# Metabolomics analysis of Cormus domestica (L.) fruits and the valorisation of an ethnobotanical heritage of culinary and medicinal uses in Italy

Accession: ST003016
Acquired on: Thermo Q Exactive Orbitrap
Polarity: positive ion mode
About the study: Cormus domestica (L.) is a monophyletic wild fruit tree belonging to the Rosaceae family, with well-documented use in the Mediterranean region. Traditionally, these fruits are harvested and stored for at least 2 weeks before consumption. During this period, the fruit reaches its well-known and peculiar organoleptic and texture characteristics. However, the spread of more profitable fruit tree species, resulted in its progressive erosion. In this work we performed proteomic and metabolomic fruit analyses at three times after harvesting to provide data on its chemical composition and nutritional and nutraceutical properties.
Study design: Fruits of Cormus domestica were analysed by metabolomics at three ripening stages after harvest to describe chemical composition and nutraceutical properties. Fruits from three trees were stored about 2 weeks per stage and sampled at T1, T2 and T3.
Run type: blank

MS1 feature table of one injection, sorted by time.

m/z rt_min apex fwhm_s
297.204 9.86 5.6e5 3
347.219 9.86 5.1e5 6
130.965 9.86 3.9e5 4
269.208 9.86 2.0e6 3
141.958 9.86 1.1e6 2
247.226 9.86 3.8e5 2
284.331 9.87 2.5e6 3
445.313 9.87 6.7e5 2
82.945 9.87 2.8e5 17
395.276 9.87 1.3e6 3
226.159 9.87 1.1e6 3
98.959 9.87 4.0e5 152
227.162 9.87 2.9e5 2
313.214 9.87 2.9e5 7
489.339 9.88 4.5e5 2
330.336 9.88 3.2e5 2
298.347 9.88 1.7e6 2
441.188 9.88 8.0e5 2
323.198 9.88 7.3e5 2
301.216 9.88 5.2e5 2
329.159 9.88 3.9e5 2
448.290 9.88 3.9e5 2
462.305 9.88 3.2e5 2
827.439 9.89 5.4e5 2
301.161 9.89 3.7e5 1
167.067 9.89 2.8e5 9
609.339 9.89 1.1e6 2
271.169 9.90 4.3e5 2
293.151 9.90 4.3e5 3
397.219 9.90 2.9e5 2
130.965 9.90 2.9e5 3
357.261 9.91 7.2e5 3
371.326 9.91 2.0e6 3
270.315 9.91 4.5e5 2
345.203 9.91 3.4e5 5
351.193 9.91 3.4e5 2
391.106 9.91 3.2e5 2
311.219 9.91 2.9e5 4
149.023 9.92 1.9e6 4
323.219 9.92 2.8e5 9
313.273 9.92 6.6e5 3
305.209 9.93 2.8e5 20
411.271 9.94 5.3e5 4
445.313 9.94 4.0e5 3
489.339 9.94 2.9e5 2
149.006 9.94 5.4e5 10
230.089 9.95 2.8e5 4
149.018 9.96 4.5e5 2
149.023 9.96 1.5e6 1
315.229 9.96 4.2e5 2
341.230 9.96 2.8e5 2
281.209 9.97 4.2e5 10
355.368 9.97 3.3e5 2
130.965 9.97 3.1e5 4
267.230 9.97 3.1e5 15
297.204 9.98 4.8e5 2
149.018 9.98 3.9e5 2
178.975 9.98 3.8e5 170
141.958 9.98 1.1e6 4
357.347 9.98 4.1e5 3
267.193 9.98 2.9e5 2
591.271 9.99 1.3e6 4
162.991 9.99 1.4e6 13
320.256 10.00 1.6e6 2
298.274 10.00 2.9e5 2
149.023 10.01 1.4e6 4
149.006 10.01 5.8e5 10
373.162 10.01 1.5e6 4
351.250 10.01 9.7e5 20
249.182 10.01 8.6e5 3
351.180 10.01 5.4e5 3
137.060 10.01 4.0e5 41
372.347 10.02 4.9e5 2
566.119 10.02 2.8e5 2
725.365 10.02 2.8e5 1
319.224 10.02 9.6e5 4
116.990 10.03 3.5e5 4
283.224 10.04 1.0e6 4
267.193 10.04 3.0e5 2
177.980 10.05 2.5e6 51
250.214 10.05 5.2e5 2
371.277 10.05 3.2e5 6
149.018 10.06 5.3e5 6
415.303 10.06 3.5e5 5
158.117 10.07 3.4e5 18
272.907 10.07 3.4e5 151
428.373 10.07 3.4e5 2
307.224 10.07 1.7e6 3
301.214 10.07 4.4e5 3
141.091 10.07 4.0e5 5
287.221 10.07 3.1e5 2
116.990 10.08 3.3e5 11
331.284 10.08 2.8e5 2
367.282 10.09 6.1e5 2
311.219 10.09 3.9e5 8
409.256 10.09 2.9e5 15
269.209 10.09 7.8e5 3
149.006 10.09 5.8e5 7
527.391 10.09 5.7e5 2
355.152 10.10 4.1e5 4
130.965 10.10 3.0e5 6
333.276 10.11 4.1e5 2
149.023 10.11 1.5e6 12
321.240 10.12 1.2e6 6
395.276 10.12 1.2e6 3
299.258 10.12 5.1e5 4
149.006 10.13 5.1e5 6
349.182 10.15 3.2e5 16
144.065 10.15 2.8e5 16
162.991 10.15 1.2e6 5
283.224 10.15 7.6e5 3
141.958 10.16 1.0e6 5
365.193 10.16 7.9e5 2
485.112 10.16 5.4e5 3
141.091 10.16 4.1e5 5
309.276 10.16 3.5e5 3
170.957 10.16 2.8e5 13
327.251 10.17 7.5e5 3
332.228 10.17 4.1e5 7
379.245 10.18 1.0e6 4
371.276 10.18 6.1e5 3
283.263 10.19 2.3e6 3
427.245 10.19 8.7e5 2
235.205 10.19 6.4e5 4
415.302 10.19 5.9e5 2
345.237 10.19 4.3e5 2
407.276 10.19 3.5e5 4
363.250 10.19 5.6e5 7
459.329 10.19 4.4e5 2
265.252 10.19 4.4e5 3
503.355 10.19 3.1e5 2
319.078 10.19 2.8e5 5
136.076 10.19 2.7e5 16
141.958 10.20 9.7e5 1
135.080 10.20 5.0e5 3
119.085 10.20 4.0e5 3
739.381 10.20 4.0e5 2
371.162 10.20 5.4e5 10
307.260 10.21 1.3e6 3
162.991 10.21 1.2e6 2
358.367 10.21 5.5e5 3
375.250 10.21 4.1e5 4
281.208 10.21 3.0e5 7
250.214 10.21 2.5e6 2
293.247 10.21 6.0e5 5
285.278 10.21 4.9e5 3
399.178 10.21 4.7e5 4
429.261 10.21 4.2e5 2
331.224 10.22 2.1e6 7
419.276 10.22 3.2e5 3
309.241 10.23 9.0e5 8
337.234 10.24 1.8e6 3
315.253 10.24 5.9e5 2
298.347 10.24 5.3e5 3
307.203 10.24 5.2e5 3
285.221 10.24 4.0e5 3
367.282 10.24 3.1e5 3
275.258 10.24 2.9e5 16
384.193 10.25 1.9e6 2
231.159 10.25 2.7e5 1
162.991 10.25 1.2e6 4
250.086 10.25 5.1e5 2
141.091 10.25 3.9e5 4
309.276 10.26 5.4e5 4
293.208 10.27 8.1e5 3
149.006 10.27 5.6e5 9
284.331 10.27 3.9e5 2
360.310 10.27 3.2e5 6
343.284 10.27 9.4e5 3
263.198 10.27 5.2e5 2
319.284 10.27 3.1e5 5
135.992 10.27 3.0e5 30
151.096 10.28 7.1e5 4
259.205 10.28 6.1e5 2
443.204 10.28 5.9e5 4
149.007 10.28 5.8e5 8
270.315 10.28 4.4e5 2
141.958 10.28 1.0e6 3
336.310 10.28 6.1e5 4
427.246 10.28 4.4e5 2
533.200 10.28 2.8e5 4
424.363 10.29 2.2e6 4
380.337 10.29 1.6e6 4
257.190 10.29 1.1e6 4
407.336 10.29 5.2e5 4
468.389 10.29 2.6e6 4
363.310 10.29 8.2e5 5
557.445 10.29 5.5e5 4
239.149 10.29 3.6e5 14
311.198 10.29 2.9e5 3
408.368 10.29 2.8e5 2
451.362 10.30 4.4e5 5
402.258 10.30 3.8e5 4
512.415 10.30 2.6e6 5
649.449 10.30 1.5e6 5
430.389 10.30 1.1e6 2
693.475 10.30 8.3e5 5
737.501 10.30 5.0e5 4
495.389 10.30 2.8e5 4
605.423 10.31 2.2e6 5
